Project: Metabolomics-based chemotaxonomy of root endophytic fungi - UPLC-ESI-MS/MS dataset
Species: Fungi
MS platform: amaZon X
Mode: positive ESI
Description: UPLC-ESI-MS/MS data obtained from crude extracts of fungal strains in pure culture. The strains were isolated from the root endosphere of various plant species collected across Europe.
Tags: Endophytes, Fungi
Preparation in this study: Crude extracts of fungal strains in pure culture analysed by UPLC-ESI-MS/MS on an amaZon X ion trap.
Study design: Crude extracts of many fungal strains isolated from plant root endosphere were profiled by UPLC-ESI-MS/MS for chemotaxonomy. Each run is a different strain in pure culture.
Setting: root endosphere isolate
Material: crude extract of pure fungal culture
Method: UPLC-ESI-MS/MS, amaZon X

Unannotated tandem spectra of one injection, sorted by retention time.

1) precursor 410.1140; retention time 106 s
162.123 43% | 189.997 76% | 216.899 23% | 283.147 100% | 289.116 47% | 334.258 22% | 337.090 28% | 389.296 22% | 397.209 30% | 408.324 22%

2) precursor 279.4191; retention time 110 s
135.116 34% | 138.116 37% | 149.036 32% | 167.022 41% | 180.122 56% | 218.999 100% | 234.878 52% | 235.996 34% | 245.203 80% | 277.865 66%

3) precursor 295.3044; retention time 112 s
137.083 41% | 169.088 19% | 181.053 20% | 223.041 33% | 232.897 38% | 239.200 49% | 254.233 23% | 266.139 47% | 277.138 100% | 279.137 28%

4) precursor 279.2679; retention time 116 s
121.094 37% | 204.866 28% | 216.929 40% | 219.018 100% | 220.007 36% | 233.868 43% | 260.056 97% | 261.164 48% | 263.259 26% | 277.725 32%

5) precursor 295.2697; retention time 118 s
223.013 34% | 236.777 29% | 237.149 20% | 265.053 24% | 272.867 22% | 275.962 22% | 277.130 100% | 277.839 21% | 278.175 25% | 285.335 36%

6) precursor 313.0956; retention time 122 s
123.136 49% | 251.084 56% | 270.116 82% | 286.899 56% | 294.180 60% | 295.042 100% | 295.342 51% | 295.979 90% | 297.102 49% | 311.273 87%

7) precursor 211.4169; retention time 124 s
107.084 29% | 148.087 100% | 168.053 35% | 170.177 34% | 171.177 21% | 182.178 36% | 183.171 62% | 192.018 21% | 193.902 9% | 194.057 11%

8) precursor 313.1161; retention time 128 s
109.135 100% | 220.991 39% | 234.991 47% | 257.151 83% | 261.803 64% | 285.179 40% | 289.835 57% | 294.940 84% | 296.086 50% | 306.772 65%

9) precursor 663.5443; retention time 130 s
495.152 14% | 495.930 9% | 551.229 82% | 552.324 13% | 553.245 8% | 607.241 100% | 607.430 21% | 608.288 44% | 644.742 13% | 646.028 8%

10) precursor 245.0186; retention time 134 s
120.097 100% | 155.084 22% | 173.012 24% | 177.008 27% | 200.072 15% | 203.949 19% | 215.075 19% | 217.073 61% | 225.776 16% | 235.867 15%

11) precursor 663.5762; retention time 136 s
452.022 17% | 495.151 36% | 551.244 100% | 552.208 39% | 553.298 22% | 589.417 14% | 600.147 15% | 607.226 97% | 607.445 40% | 608.271 94%

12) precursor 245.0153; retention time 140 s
120.071 52% | 120.866 19% | 122.039 11% | 138.011 11% | 144.147 12% | 148.116 14% | 202.959 15% | 203.855 17% | 215.008 14% | 217.153 100%

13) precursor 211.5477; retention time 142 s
100.038 5% | 138.050 6% | 170.035 13% | 183.039 100% | 192.177 57% | 192.897 78% | 193.991 29%

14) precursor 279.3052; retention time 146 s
137.086 42% | 179.084 28% | 180.121 25% | 206.991 24% | 218.949 100% | 220.044 26% | 234.965 42% | 243.187 28% | 261.089 62% | 262.983 36%

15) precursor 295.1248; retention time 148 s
183.210 23% | 223.063 23% | 233.186 23% | 239.247 47% | 251.084 27% | 271.968 50% | 277.165 100% | 278.134 35% | 279.322 22% | 280.980 34%

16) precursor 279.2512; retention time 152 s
114.105 65% | 180.146 62% | 201.000 99% | 217.241 72% | 219.023 87% | 243.265 98% | 245.168 100% | 249.981 66% | 252.919 86% | 263.187 86%

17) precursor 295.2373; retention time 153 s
167.115 33% | 211.209 20% | 225.199 20% | 231.204 20% | 239.182 69% | 248.082 22% | 253.064 29% | 276.963 23% | 277.215 100% | 278.101 20%

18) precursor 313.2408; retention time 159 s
121.147 65% | 137.125 93% | 209.960 54% | 256.928 58% | 257.249 78% | 269.148 63% | 273.087 71% | 295.187 89% | 299.741 100% | 301.799 85%

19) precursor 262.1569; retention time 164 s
157.908 40% | 175.973 41% | 189.917 20% | 203.917 100% | 216.978 34% | 217.875 41% | 233.951 54% | 234.993 53% | 243.814 20% | 244.199 29%

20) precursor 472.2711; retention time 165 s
233.951 69% | 310.040 79% | 417.193 48% | 426.129 42% | 442.078 43% | 443.274 66% | 444.101 100% | 444.850 60% | 445.273 76% | 446.176 43%

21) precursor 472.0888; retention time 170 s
233.970 42% | 310.116 63% | 328.943 21% | 338.181 29% | 409.962 26% | 426.137 41% | 443.307 26% | 444.163 100% | 445.111 41% | 448.767 30%

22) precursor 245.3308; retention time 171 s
120.027 48% | 138.100 17% | 174.178 17% | 182.116 19% | 200.098 23% | 202.928 17% | 217.138 100% | 219.054 22% | 225.866 15% | 227.139 21%

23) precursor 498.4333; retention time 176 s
335.132 80% | 336.067 91% | 337.070 62% | 338.113 81% | 456.003 33% | 469.165 37% | 470.492 88% | 471.202 100% | 472.199 67% | 480.920 37%

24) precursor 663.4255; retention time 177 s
495.120 9% | 496.204 9% | 551.249 55% | 552.279 18% | 607.276 100% | 608.320 44% | 638.704 10% | 639.766 8% | 643.730 12% | 646.915 10%

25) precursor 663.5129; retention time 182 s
495.224 22% | 551.286 100% | 552.264 35% | 602.824 20% | 607.242 88% | 608.315 71% | 615.912 18% | 647.224 16% | 647.678 13% | 652.803 12%

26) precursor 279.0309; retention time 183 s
121.053 44% | 149.080 38% | 159.178 37% | 216.915 42% | 219.006 100% | 221.810 29% | 237.048 27% | 259.132 32% | 261.265 25% | 263.240 40%

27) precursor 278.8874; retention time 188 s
123.112 46% | 149.012 58% | 175.900 41% | 206.148 42% | 218.947 100% | 233.925 45% | 250.741 50% | 250.941 42% | 259.168 48% | 262.147 45%

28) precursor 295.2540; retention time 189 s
160.959 51% | 211.219 53% | 212.053 56% | 235.974 73% | 239.206 56% | 259.017 57% | 275.970 52% | 277.127 91% | 278.117 100% | 285.994 61%

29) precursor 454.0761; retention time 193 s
263.996 100% | 291.998 87% | 330.015 40% | 378.855 58% | 402.069 28% | 412.084 31% | 413.007 32% | 436.068 42% | 437.108 51% | 438.061 35%

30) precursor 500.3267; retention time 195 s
325.023 20% | 336.121 31% | 337.160 40% | 338.195 67% | 339.123 34% | 340.232 17% | 425.851 16% | 471.284 57% | 472.218 100% | 473.161 94%

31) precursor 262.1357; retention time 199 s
136.084 21% | 157.936 85% | 175.931 71% | 189.890 25% | 203.893 81% | 217.873 68% | 221.947 24% | 234.015 100% | 234.988 72% | 236.297 22%

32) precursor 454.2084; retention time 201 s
206.839 26% | 264.014 100% | 264.993 38% | 282.020 29% | 291.945 52% | 356.959 23% | 378.810 30% | 407.906 56% | 423.998 27% | 425.018 32%

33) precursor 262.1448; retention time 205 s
131.939 18% | 136.090 25% | 157.963 88% | 175.983 48% | 189.927 33% | 203.832 92% | 217.932 100% | 231.818 15% | 233.927 85% | 234.996 54%

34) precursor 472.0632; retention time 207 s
233.984 91% | 262.024 61% | 281.932 39% | 310.131 90% | 338.191 26% | 426.103 30% | 427.077 30% | 444.146 100% | 444.767 25% | 445.271 67%

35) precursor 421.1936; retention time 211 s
332.006 9% | 361.054 100% | 361.785 7% | 373.888 6% | 374.973 8% | 384.085 9% | 392.836 11% | 398.316 8% | 403.037 15% | 404.167 20%

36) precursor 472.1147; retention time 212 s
233.995 32% | 310.052 90% | 311.075 37% | 331.836 25% | 407.120 24% | 425.054 23% | 426.074 28% | 430.191 27% | 444.171 100% | 445.221 74%

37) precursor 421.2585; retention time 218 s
279.819 12% | 285.051 9% | 301.159 17% | 338.712 16% | 361.061 100% | 362.078 24% | 363.016 10% | 392.060 21% | 398.191 9% | 403.065 27%

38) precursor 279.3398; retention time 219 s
137.088 62% | 157.899 50% | 201.121 50% | 219.078 92% | 234.061 64% | 234.974 100% | 236.022 91% | 256.928 49% | 259.980 85% | 261.090 70%

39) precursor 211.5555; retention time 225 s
100.048 6% | 127.063 37% | 138.100 28% | 166.991 26% | 182.098 24% | 183.209 100% | 192.931 25% | 194.098 95% | 195.142 14%

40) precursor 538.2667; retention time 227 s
317.880 70% | 329.010 51% | 451.117 54% | 475.170 71% | 491.119 95% | 495.175 54% | 510.079 77% | 514.885 66% | 519.115 66% | 520.137 100%

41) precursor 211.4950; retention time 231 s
112.991 48% | 114.147 24% | 164.084 34% | 167.214 24% | 170.167 81% | 182.053 51% | 183.170 100% | 192.054 57% | 195.147 45% | 196.115 18%

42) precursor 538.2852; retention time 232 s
346.949 48% | 444.998 77% | 483.041 48% | 490.868 48% | 491.989 53% | 498.000 49% | 509.981 100% | 514.395 56% | 521.017 68% | 522.089 50%

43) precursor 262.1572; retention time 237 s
157.953 54% | 175.945 35% | 187.964 13% | 189.954 31% | 203.929 77% | 217.944 66% | 222.923 19% | 233.964 100% | 235.049 32% | 245.150 12%

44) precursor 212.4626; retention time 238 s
175.022 9% | 181.084 14% | 183.179 100% | 185.178 14% | 188.022 21% | 192.873 16% | 193.075 16% | 194.143 40% | 195.084 28% | 203.992 12%

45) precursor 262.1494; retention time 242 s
141.985 10% | 157.934 54% | 171.950 10% | 175.952 37% | 189.901 13% | 203.885 59% | 217.906 59% | 233.066 13% | 234.009 100% | 234.939 17%

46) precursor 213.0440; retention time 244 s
114.129 100% | 130.116 15% | 151.084 12% | 153.990 16% | 169.973 45% | 183.122 27% | 183.896 16% | 185.109 22% | 193.070 47% | 194.023 27%

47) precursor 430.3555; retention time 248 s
234.103 54% | 267.149 73% | 310.174 65% | 384.007 69% | 387.121 46% | 394.229 49% | 398.235 53% | 403.092 49% | 412.128 70% | 413.183 100%

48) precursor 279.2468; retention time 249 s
123.053 51% | 149.168 61% | 162.959 44% | 216.948 41% | 219.048 76% | 234.079 46% | 238.885 71% | 250.071 51% | 252.946 100% | 262.197 60%

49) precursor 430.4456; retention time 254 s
310.111 42% | 371.117 31% | 372.016 100% | 374.109 38% | 385.134 20% | 400.043 34% | 401.036 87% | 402.069 92% | 412.191 63% | 421.149 25%

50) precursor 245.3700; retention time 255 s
120.095 62% | 138.178 10% | 142.991 8% | 144.040 24% | 173.076 7% | 203.933 12% | 212.046 7% | 217.089 100% | 225.882 19% | 227.083 5%

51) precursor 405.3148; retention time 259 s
285.018 73% | 345.058 67% | 366.335 24% | 368.094 25% | 370.160 53% | 376.170 22% | 377.960 30% | 387.040 30% | 387.213 22% | 388.157 100%

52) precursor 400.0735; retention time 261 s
185.099 19% | 197.071 27% | 199.115 17% | 215.066 36% | 227.067 31% | 245.086 64% | 305.068 100% | 306.074 14% | 323.097 22% | 365.093 70%

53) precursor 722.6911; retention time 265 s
397.359 10% | 414.275 29% | 415.332 22% | 576.285 100% | 577.332 69% | 578.358 15% | 675.808 10% | 704.329 24% | 704.909 7% | 720.301 9%

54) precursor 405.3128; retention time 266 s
284.974 21% | 289.913 20% | 320.166 32% | 359.109 100% | 370.110 23% | 380.890 29% | 386.164 29% | 388.150 40% | 389.113 44% | 402.991 22%

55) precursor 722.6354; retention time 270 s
414.308 22% | 467.236 14% | 576.257 100% | 577.382 63% | 578.281 24% | 676.583 13% | 684.934 13% | 693.882 14% | 701.672 16% | 720.344 54%

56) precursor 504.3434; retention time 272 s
177.059 9% | 205.021 11% | 249.079 10% | 415.226 9% | 459.230 81% | 460.259 10% | 469.121 9% | 485.082 8% | 487.211 100% | 488.154 23%

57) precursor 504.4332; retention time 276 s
175.086 18% | 221.024 17% | 397.196 20% | 408.959 18% | 458.787 18% | 459.229 80% | 460.113 18% | 484.963 19% | 487.180 100% | 488.138 56%

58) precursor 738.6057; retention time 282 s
676.419 18% | 691.351 27% | 693.299 10% | 718.339 38% | 719.366 33% | 720.365 100% | 721.307 40% | 721.454 10% | 722.321 14% | 736.361 45%

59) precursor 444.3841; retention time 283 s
133.078 9% | 177.077 7% | 205.072 16% | 206.102 7% | 371.175 100% | 372.190 24% | 380.923 6% | 399.137 50% | 400.085 9% | 426.102 7%

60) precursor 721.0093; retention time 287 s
412.297 29% | 413.312 25% | 414.321 31% | 574.322 48% | 575.277 48% | 576.350 75% | 577.347 30% | 704.371 100% | 705.333 40% | 705.515 16%

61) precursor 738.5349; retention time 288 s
206.169 16% | 396.297 11% | 678.338 10% | 692.360 11% | 693.338 27% | 718.338 20% | 719.390 17% | 720.400 60% | 721.331 64% | 736.364 100%

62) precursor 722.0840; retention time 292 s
414.342 4% | 576.309 17% | 577.282 7% | 704.383 100% | 705.375 52% | 706.363 13% | 720.355 15%

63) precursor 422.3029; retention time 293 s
144.059 6% | 340.140 13% | 348.136 5% | 358.141 15% | 368.109 5% | 386.142 24% | 387.140 7% | 404.165 100% | 405.167 28% | 406.172 7%

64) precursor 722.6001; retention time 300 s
414.358 5% | 576.292 7% | 704.364 46% | 705.349 24% | 706.368 21% | 720.369 100%

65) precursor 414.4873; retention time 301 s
126.129 11% | 145.139 13% | 343.241 46% | 344.234 13% | 379.093 92% | 396.303 100% | 397.300 18% | 398.197 50% | 399.250 32% | 412.307 13%

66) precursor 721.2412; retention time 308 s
394.294 7% | 412.318 55% | 413.228 26% | 414.340 22% | 574.317 96% | 575.298 68% | 576.332 79% | 577.329 11% | 704.376 100% | 705.364 28%

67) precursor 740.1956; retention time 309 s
414.262 15% | 432.286 33% | 594.291 100% | 595.273 32% | 636.284 15% | 691.356 37% | 692.348 12% | 720.323 39% | 721.367 23% | 738.395 45%

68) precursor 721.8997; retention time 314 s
412.328 5% | 414.363 28% | 415.326 16% | 574.322 5% | 576.318 77% | 577.292 38% | 578.349 11% | 704.421 10% | 705.334 4% | 720.381 100%

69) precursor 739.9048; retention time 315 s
396.349 45% | 397.298 42% | 412.306 78% | 413.301 19% | 414.317 29% | 442.330 13% | 558.265 22% | 720.376 31% | 721.372 24% | 738.388 100%

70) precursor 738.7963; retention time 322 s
368.307 15% | 382.302 44% | 383.293 13% | 396.280 17% | 397.348 13% | 414.330 20% | 558.321 19% | 706.365 15% | 720.393 100% | 721.305 50%

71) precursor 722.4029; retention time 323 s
396.234 11% | 398.374 13% | 414.306 54% | 415.312 18% | 416.336 21% | 576.273 83% | 577.308 50% | 578.306 44% | 704.380 21% | 720.390 100%

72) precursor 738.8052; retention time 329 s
368.304 15% | 380.294 22% | 382.296 20% | 396.290 100% | 397.308 39% | 412.275 15% | 692.348 28% | 693.351 15% | 720.346 55% | 721.338 25%

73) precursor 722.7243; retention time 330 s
378.303 21% | 398.325 10% | 414.331 23% | 415.367 12% | 576.348 42% | 577.314 33% | 578.317 17% | 704.370 100% | 705.380 49% | 720.390 21%

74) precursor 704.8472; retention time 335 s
364.285 54% | 365.286 19% | 379.312 43% | 380.333 47% | 396.326 32% | 398.312 39% | 558.340 61% | 559.318 36% | 560.359 100% | 561.306 35%

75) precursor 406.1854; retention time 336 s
188.073 9% | 199.157 9% | 332.242 6% | 342.183 8% | 360.189 100% | 361.160 19% | 370.140 8% | 386.165 9% | 388.163 27% | 389.136 5%

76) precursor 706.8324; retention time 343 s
398.334 38% | 399.362 15% | 530.273 6% | 560.359 100% | 561.349 61% | 562.334 21%

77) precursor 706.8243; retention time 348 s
380.193 4% | 398.338 41% | 399.340 28% | 560.318 100% | 561.356 67% | 562.364 29%

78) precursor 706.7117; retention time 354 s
398.364 33% | 399.394 13% | 560.360 100% | 561.304 60% | 562.338 10% | 704.373 7%

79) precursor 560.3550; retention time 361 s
366.232 15% | 367.228 15% | 380.322 32% | 398.332 100% | 399.428 47% | 524.154 12% | 529.234 14% | 541.046 13% | 542.311 24% | 550.804 12%

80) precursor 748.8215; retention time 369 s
398.291 32% | 560.281 74% | 561.344 64% | 562.364 36% | 588.274 67% | 589.300 100% | 590.234 33% | 688.316 89% | 689.433 100% | 746.410 35%

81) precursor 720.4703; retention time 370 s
394.286 15% | 412.362 47% | 413.286 12% | 574.381 100% | 575.378 48% | 576.312 16% | 688.370 21% | 690.317 14% | 704.425 28% | 718.360 30%

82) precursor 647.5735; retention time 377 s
557.283 17% | 585.242 14% | 601.243 17% | 602.221 8% | 603.247 100% | 604.268 28% | 619.265 26% | 620.312 11% | 629.297 96% | 630.272 41%

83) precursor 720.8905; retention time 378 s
380.322 100% | 381.285 30% | 574.327 13% | 575.376 14% | 674.235 22% | 681.161 13% | 683.213 13% | 703.020 11% | 704.374 32% | 706.158 16%

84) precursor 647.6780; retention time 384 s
557.210 12% | 585.233 22% | 601.326 15% | 603.235 100% | 604.243 34% | 611.271 11% | 619.298 13% | 629.281 88% | 630.221 30% | 631.258 10%

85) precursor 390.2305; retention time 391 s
144.120 30% | 184.102 36% | 188.025 64% | 203.139 29% | 314.128 44% | 342.160 33% | 354.159 35% | 360.161 100% | 370.169 58% | 372.193 49%

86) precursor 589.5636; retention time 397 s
181.144 10% | 209.150 15% | 268.145 14% | 322.177 95% | 323.124 16% | 381.151 27% | 382.254 6% | 393.190 100% | 394.182 22% | 476.258 9%

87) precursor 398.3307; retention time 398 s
157.123 96% | 159.159 27% | 197.177 28% | 225.155 26% | 253.210 100% | 327.285 97% | 328.321 27% | 382.257 38% | 383.272 67% | 396.324 75%

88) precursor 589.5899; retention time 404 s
181.173 12% | 209.092 19% | 294.168 9% | 322.134 99% | 323.134 25% | 381.212 27% | 393.175 100% | 394.160 21% | 476.205 10% | 506.287 12%

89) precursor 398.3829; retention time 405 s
133.131 43% | 157.109 50% | 159.112 63% | 310.054 45% | 327.222 85% | 380.199 78% | 381.210 42% | 383.314 100% | 389.116 42% | 396.267 63%

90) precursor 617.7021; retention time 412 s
476.248 18% | 486.273 11% | 504.286 15% | 532.232 10% | 571.279 32% | 572.305 11% | 589.303 100% | 590.288 44% | 599.247 55% | 600.300 20%

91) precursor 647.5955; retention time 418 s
557.305 18% | 585.239 21% | 601.337 15% | 603.273 100% | 604.259 39% | 611.263 11% | 619.299 14% | 629.231 77% | 630.262 29% | 631.316 13%

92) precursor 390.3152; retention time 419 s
140.110 44% | 144.093 43% | 188.068 100% | 196.132 29% | 304.188 46% | 328.187 33% | 344.174 37% | 354.180 87% | 360.183 37% | 372.173 69%

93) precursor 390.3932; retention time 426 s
140.075 46% | 144.131 61% | 188.062 75% | 203.134 40% | 304.169 33% | 344.128 33% | 354.137 65% | 355.177 28% | 360.175 40% | 372.174 100%

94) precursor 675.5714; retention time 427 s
585.303 25% | 586.293 12% | 613.326 17% | 629.326 18% | 631.258 97% | 632.281 34% | 633.323 15% | 647.326 25% | 657.290 100% | 658.238 38%

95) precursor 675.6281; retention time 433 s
495.229 13% | 513.237 18% | 585.287 19% | 613.288 21% | 629.286 16% | 631.275 100% | 632.275 25% | 647.327 14% | 657.282 73% | 658.301 32%

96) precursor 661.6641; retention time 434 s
585.239 29% | 601.302 14% | 611.333 9% | 617.256 100% | 618.281 37% | 629.265 69% | 630.254 29% | 633.315 12% | 643.225 24% | 644.253 10%

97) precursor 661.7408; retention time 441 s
551.279 17% | 585.290 22% | 601.307 17% | 617.279 100% | 618.307 29% | 629.294 76% | 630.252 24% | 643.286 31% | 644.239 19% | 645.294 18%

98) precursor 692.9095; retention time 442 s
249.017 23% | 285.055 29% | 393.188 18% | 495.195 33% | 512.716 16% | 513.131 77% | 531.068 57% | 645.203 22% | 675.310 100% | 676.316 21%

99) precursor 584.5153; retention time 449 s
416.280 46% | 496.285 59% | 524.924 46% | 544.014 54% | 553.131 46% | 555.069 100% | 565.269 85% | 565.942 72% | 566.258 74% | 567.226 93%

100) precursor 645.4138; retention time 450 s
504.333 32% | 514.329 16% | 528.302 15% | 599.315 37% | 603.247 16% | 617.330 100% | 618.328 44% | 627.258 62% | 628.288 19% | 629.283 18%

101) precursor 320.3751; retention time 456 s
227.162 29% | 228.183 5% | 245.179 11% | 271.152 5% | 302.156 100% | 303.172 20%

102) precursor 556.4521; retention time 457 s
396.345 27% | 414.261 45% | 442.265 29% | 450.308 28% | 460.300 41% | 478.323 100% | 479.193 24% | 496.274 72% | 497.194 25% | 538.266 91%

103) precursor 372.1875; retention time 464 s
144.108 11% | 186.114 16% | 187.144 10% | 188.031 39% | 201.149 14% | 304.161 60% | 344.210 100% | 345.198 26% | 354.154 77% | 355.155 17%

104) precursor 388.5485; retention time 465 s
188.014 6% | 219.162 13% | 342.181 26% | 343.173 9% | 344.205 14% | 354.188 7% | 360.221 7% | 370.171 100% | 371.145 20% | 372.150 22%

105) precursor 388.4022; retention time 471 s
177.132 16% | 188.043 17% | 219.153 100% | 220.182 12% | 245.129 9% | 342.177 5% | 370.162 12%

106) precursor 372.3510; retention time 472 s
140.024 6% | 186.062 13% | 187.202 12% | 188.032 30% | 304.151 45% | 305.037 4% | 344.159 100% | 345.151 14% | 354.129 37% | 355.198 13%

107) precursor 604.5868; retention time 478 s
290.185 29% | 444.267 20% | 462.218 55% | 508.288 32% | 526.292 80% | 527.292 30% | 544.283 100% | 545.261 28% | 586.303 66% | 587.234 17%

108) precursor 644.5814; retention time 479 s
419.284 44% | 420.259 13% | 437.266 7% | 479.255 100% | 480.231 33% | 484.176 10% | 497.254 8% | 584.233 32% | 585.345 9% | 626.298 9%

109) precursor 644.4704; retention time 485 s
393.244 47% | 394.255 13% | 417.264 6% | 419.262 19% | 477.257 100% | 478.241 42% | 479.263 36% | 480.250 7% | 582.253 8% | 584.303 7%

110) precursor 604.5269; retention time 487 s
409.150 24% | 525.318 16% | 526.241 28% | 542.218 26% | 543.265 29% | 544.275 38% | 545.227 16% | 577.102 100% | 585.292 22% | 586.290 37%

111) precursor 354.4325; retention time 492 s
126.075 24% | 144.098 37% | 211.107 100% | 212.117 18% | 251.195 33% | 305.124 23% | 318.160 26% | 324.150 57% | 336.184 90% | 337.142 35%

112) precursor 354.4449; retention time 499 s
144.079 20% | 211.152 34% | 251.168 14% | 279.155 15% | 281.169 17% | 295.109 14% | 324.168 73% | 325.177 16% | 336.139 100% | 337.143 16%

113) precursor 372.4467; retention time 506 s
184.129 12% | 188.023 6% | 253.130 5% | 310.181 8% | 324.163 6% | 328.215 7% | 336.176 15% | 344.168 39% | 354.146 100% | 355.178 11%

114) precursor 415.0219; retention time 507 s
119.111 100% | 120.139 10% | 127.054 7% | 133.088 13% | 247.062 6% | 259.065 7% | 277.052 12% | 279.107 8% | 295.057 33% | 397.179 12%

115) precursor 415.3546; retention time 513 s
119.151 100% | 120.112 12% | 127.087 10% | 133.085 15% | 259.082 5% | 277.035 8% | 279.084 7% | 295.051 31% | 296.123 5% | 397.195 17%

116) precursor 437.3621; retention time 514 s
161.105 14% | 243.121 10% | 303.098 100% | 304.060 19% | 402.174 11% | 406.097 12% | 417.272 13% | 418.216 13% | 419.164 20% | 420.115 21%

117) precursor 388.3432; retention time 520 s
177.148 21% | 189.115 35% | 201.166 22% | 219.165 17% | 264.065 38% | 342.198 41% | 352.139 19% | 360.158 20% | 370.147 100% | 371.147 19%

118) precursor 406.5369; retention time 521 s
140.046 7% | 170.064 7% | 188.031 22% | 316.198 18% | 344.139 49% | 345.143 12% | 366.052 7% | 372.172 100% | 373.153 25% | 388.166 8%
